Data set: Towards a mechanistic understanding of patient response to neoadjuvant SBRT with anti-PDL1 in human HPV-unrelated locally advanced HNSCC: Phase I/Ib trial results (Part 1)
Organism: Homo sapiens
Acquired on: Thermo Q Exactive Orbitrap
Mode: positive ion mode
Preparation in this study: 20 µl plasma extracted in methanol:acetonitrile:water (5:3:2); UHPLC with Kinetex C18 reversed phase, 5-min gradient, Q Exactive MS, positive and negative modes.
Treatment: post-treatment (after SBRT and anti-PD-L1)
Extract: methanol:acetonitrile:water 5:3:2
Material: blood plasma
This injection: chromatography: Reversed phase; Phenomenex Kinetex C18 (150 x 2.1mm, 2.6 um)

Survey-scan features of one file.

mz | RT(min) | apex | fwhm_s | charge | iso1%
240.232 | 1.98 | 9.4e4 | 3 | - | -
650.439 | 1.98 | 8.7e4 | 9 | - | -
217.122 | 1.98 | 5.0e4 | 6 | - | -
569.257 | 1.99 | 3.0e5 | 3 | 1 | 28
156.138 | 1.99 | 1.3e5 | 3 | - | -
494.296 | 1.99 | 7.6e4 | 2 | - | -
330.264 | 1.99 | 5.8e4 | 6 | - | -
213.148 | 1.99 | 5.6e4 | 5 | - | -
136.076 | 1.99 | 5.6e4 | 3 | - | -
173.201 | 1.99 | 4.1e4 | 4 | - | -
678.433 | 1.99 | 3.2e4 | 3 | - | -
114.063 | 1.99 | 2.4e4 | 2 | - | -
547.275 | 1.99 | 2.7e5 | 3 | 1 | 32
331.248 | 1.99 | 2.1e5 | 3 | - | -
781.557 | 1.99 | 1.8e5 | 6 | - | -
502.292 | 1.99 | 1.6e5 | 5 | 1 | 24
368.279 | 1.99 | 1.2e5 | 3 | - | -
277.128 | 1.99 | 1.0e5 | 3 | - | -
768.552 | 1.99 | 7.4e4 | 15 | - | -
722.559 | 1.99 | 7.2e4 | 8 | - | -
144.138 | 1.99 | 7.1e4 | 7 | - | -
678.469 | 1.99 | 6.2e4 | 6 | - | -
203.091 | 1.99 | 5.2e4 | 3 | - | -
227.164 | 1.99 | 5.1e4 | 5 | - | -
800.579 | 1.99 | 5.0e4 | 4 | - | -
322.186 | 1.99 | 4.9e4 | 3 | - | -
197.165 | 1.99 | 3.7e4 | 4 | - | -
523.359 | 1.99 | 3.5e4 | 2 | - | -
121.101 | 1.99 | 3.3e4 | 4 | - | -
529.264 | 1.99 | 3.2e4 | 2 | - | -
199.169 | 1.99 | 2.9e4 | 5 | - | -
774.563 | 1.99 | 2.9e4 | 4 | - | -
290.269 | 1.99 | 2.7e4 | 2 | - | -
296.258 | 2.00 | 2.1e5 | 3 | 1 | 20
295.227 | 2.00 | 2.1e5 | 4 | 1 | 21
809.588 | 2.00 | 2.0e5 | 10 | - | -
756.552 | 2.00 | 1.9e5 | 7 | - | -
343.285 | 2.00 | 1.6e5 | 7 | - | -
493.320 | 2.00 | 1.2e5 | 2 | - | -
420.259 | 2.00 | 1.0e5 | 3 | - | -
403.233 | 2.00 | 9.1e4 | 2 | - | -
278.248 | 2.00 | 7.2e4 | 3 | - | -
356.279 | 2.00 | 6.0e4 | 3 | - | -
585.230 | 2.00 | 4.0e4 | 2 | - | -
725.556 | 2.00 | 3.7e4 | 2 | - | -
550.387 | 2.00 | 3.6e4 | 2 | - | -
240.180 | 2.00 | 3.2e4 | 3 | - | -
100.113 | 2.00 | 2.7e4 | 5 | - | -
690.467 | 2.00 | 2.6e4 | 2 | - | -
794.566 | 2.00 | 2.5e4 | 4 | - | -
750.542 | 2.01 | 3.5e4 | 4 | - | -
622.343 | 2.02 | 3.3e5 | 2 | 1 | 32
773.588 | 2.02 | 3.1e5 | 9 | - | -
763.594 | 2.02 | 1.7e5 | 10 | - | -
429.248 | 2.02 | 1.7e5 | 3 | - | -
812.616 | 2.02 | 1.6e5 | 13 | 1 | 52
789.615 | 2.02 | 1.5e5 | 8 | - | -
344.279 | 2.02 | 1.5e5 | 3 | 1 | 24
230.248 | 2.02 | 1.4e5 | 2 | - | -
627.299 | 2.02 | 1.0e5 | 2 | - | -
254.248 | 2.02 | 9.7e4 | 3 | - | -
804.550 | 2.02 | 9.7e4 | 9 | - | -
212.020 | 2.02 | 9.4e4 | 3 | - | -
757.556 | 2.02 | 8.8e4 | 9 | - | -
314.240 | 2.02 | 6.2e4 | 3 | - | -
294.243 | 2.02 | 6.1e4 | 3 | - | -
163.075 | 2.02 | 5.4e4 | 2 | - | -
587.306 | 2.02 | 4.5e4 | 1 | - | -
769.555 | 2.02 | 4.3e4 | 4 | - | -
353.230 | 2.02 | 4.2e4 | 3 | - | -
89.069 | 2.02 | 3.3e4 | 4 | - | -
193.159 | 2.02 | 2.5e4 | 5 | - | -
136.022 | 2.02 | 2.1e4 | 3 | - | -
575.306 | 2.02 | 3.2e5 | 3 | 1 | 35
526.293 | 2.02 | 3.2e5 | 3 | 1 | 26
228.196 | 2.02 | 3.1e5 | 3 | - | -
597.288 | 2.02 | 2.7e5 | 3 | 1 | 34
620.364 | 2.02 | 1.6e5 | 1 | - | -
82.639 | 2.02 | 1.1e5 | 1 | - | -
163.112 | 2.02 | 5.5e4 | 7 | - | -
211.169 | 2.02 | 4.7e4 | 5 | - | -
217.104 | 2.02 | 4.0e4 | 8 | - | -
85.062 | 2.02 | 3.7e4 | 3 | - | -
224.067 | 2.02 | 3.4e4 | 6 | - | -
155.143 | 2.02 | 3.2e4 | 3 | - | -
88.040 | 2.02 | 2.8e4 | 3 | - | -
87.092 | 2.02 | 2.7e4 | 3 | - | -
132.066 | 2.02 | 2.4e4 | 3 | - | -
287.149 | 2.02 | 2.1e4 | 2 | - | -
83.041 | 2.03 | 1.4e5 | 2 | - | -
191.164 | 2.03 | 8.3e4 | 3 | - | -
85.068 | 2.03 | 8.2e4 | 2 | - | -
83.487 | 2.03 | 8.0e4 | 3 | - | -
157.122 | 2.03 | 2.1e4 | 5 | - | -
279.093 | 2.05 | 2.4e5 | 4 | 1 | 21
370.295 | 2.05 | 1.5e5 | 4 | 1 | 25
454.292 | 2.05 | 1.4e5 | 5 | 1 | 26
232.154 | 2.05 | 1.4e5 | 3 | - | -
450.321 | 2.05 | 9.7e4 | 4 | - | -
432.311 | 2.05 | 5.0e4 | 4 | - | -
